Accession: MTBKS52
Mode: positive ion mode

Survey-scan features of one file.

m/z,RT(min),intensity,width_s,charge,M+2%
613.161,1.88,3.8e2,3,1,-
408.005,1.88,1.3e2,5,-,-
101.023,1.89,1.7e2,5,1,-
346.059,1.89,1.4e2,2,-,-
308.090,1.89,1.0e2,3,-,-
484.122,1.89,9.7e1,4,-,-
289.979,1.89,8.2e1,5,-,-
348.076,1.95,2.8e2,4,1,-
269.111,1.97,4.5e2,4,-,-
136.063,1.97,3.3e2,3,1,-
152.060,2.04,2.0e2,4,-,-
284.104,2.04,1.1e2,3,-,-
346.117,2.11,1.4e2,3,-,-
334.169,2.12,6.8e1,3,-,-
229.157,2.16,1.2e2,5,-,-
261.151,2.17,8.3e1,4,-,-
141.962,2.38,7.9e1,58,-,-
247.132,2.46,8.6e1,3,-,-
167.092,2.54,1.7e2,3,-,-
121.086,2.54,1.1e2,2,-,-
120.079,2.55,4.9e2,5,-,-
434.166,2.60,7.2e1,6,-,-
368.103,2.60,9.3e1,3,-,-
384.120,2.63,1.9e2,3,-,-
404.155,2.63,7.7e1,3,-,-
281.155,2.66,1.4e2,3,-,-
220.119,2.70,4.5e2,3,-,-
404.153,2.71,1.2e2,3,-,-
308.095,2.71,9.7e1,3,-,-
219.136,2.72,1.9e2,3,-,-
203.142,2.84,1.3e2,2,-,-
233.152,2.84,1.0e2,3,-,-
474.176,2.92,6.3e2,3,-,-
342.220,2.93,7.0e1,4,-,-
501.126,3.05,2.5e2,2,-,-
235.147,3.09,2.7e2,3,-,-
229.158,3.10,7.7e1,8,-,-
448.196,3.13,7.8e2,3,1,-
205.099,3.19,3.5e2,4,1,-
189.075,3.19,1.2e2,4,-,-
413.143,3.19,9.7e1,3,-,-
281.106,3.20,7.2e1,2,-,-
406.137,3.21,7.1e1,3,-,-
353.090,3.22,7.4e1,3,-,-
483.052,3.22,6.7e1,4,-,-
307.174,3.23,1.7e2,4,1,11
561.247,3.26,3.0e2,3,-,-
338.093,3.29,7.5e1,3,1,-
359.232,3.29,6.5e1,3,-,-
265.160,3.33,1.1e2,3,-,-
231.174,3.34,2.3e2,3,-,-
611.165,3.50,1.4e2,2,1,-
1161.297,3.59,2.3e2,3,1,-
579.132,3.59,8.8e1,3,-,-
1215.214,3.59,7.6e1,3,1,-
582.157,3.60,2.1e3,3,1,7
580.143,3.60,1.0e2,4,-,-
563.145,3.60,1.0e2,4,1,-
613.144,3.60,9.9e1,4,-,-
436.180,3.63,1.0e2,11,-,-
177.058,3.64,1.3e2,4,-,-
401.169,3.70,9.4e1,3,-,-
141.962,3.71,7.3e1,57,-,-
743.206,3.71,7.2e1,5,1,-
408.183,3.76,1.7e2,3,-,-
596.172,3.77,9.0e1,3,-,-
265.161,3.77,7.0e1,2,-,-
1741.439,3.79,3.1e2,3,1,48
1214.212,3.79,1.1e2,2,-,-
608.109,3.79,9.4e1,4,1,-
585.351,3.79,7.0e1,2,-,-
582.157,3.80,4.5e3,3,1,8
1161.300,3.80,4.0e2,3,1,20
580.146,3.80,2.5e2,4,-,-
563.141,3.80,2.2e2,3,1,-
582.688,3.80,1.3e2,3,-,-
293.119,3.80,1.3e2,3,-,-
579.138,3.81,1.9e2,3,-,-
613.147,3.81,1.8e2,6,-,-
597.152,3.81,7.4e1,5,1,-
406.172,3.83,1.4e2,11,1,-
727.210,3.83,8.3e1,2,-,-
634.068,3.86,7.1e1,7,-,-
579.143,3.86,9.3e1,4,-,-
1145.299,3.87,2.0e2,2,-,-
422.164,3.87,1.1e2,2,-,-
566.161,3.88,2.4e3,3,1,-
547.150,3.88,1.8e2,3,-,-
1129.303,3.88,1.1e2,3,1,-
233.089,3.90,9.5e1,3,-,-
209.155,3.92,1.2e2,3,-,-
612.170,3.92,3.7e3,3,1,-
449.113,3.92,2.4e2,3,1,-
610.157,3.92,2.3e2,4,-,-
643.152,3.92,1.6e2,3,1,-
664.078,3.92,1.6e2,4,-,-
665.080,3.92,1.4e2,4,-,-
609.151,3.92,1.1e2,3,-,-
515.143,3.93,1.3e2,4,1,-
1274.227,3.93,8.9e1,3,1,-
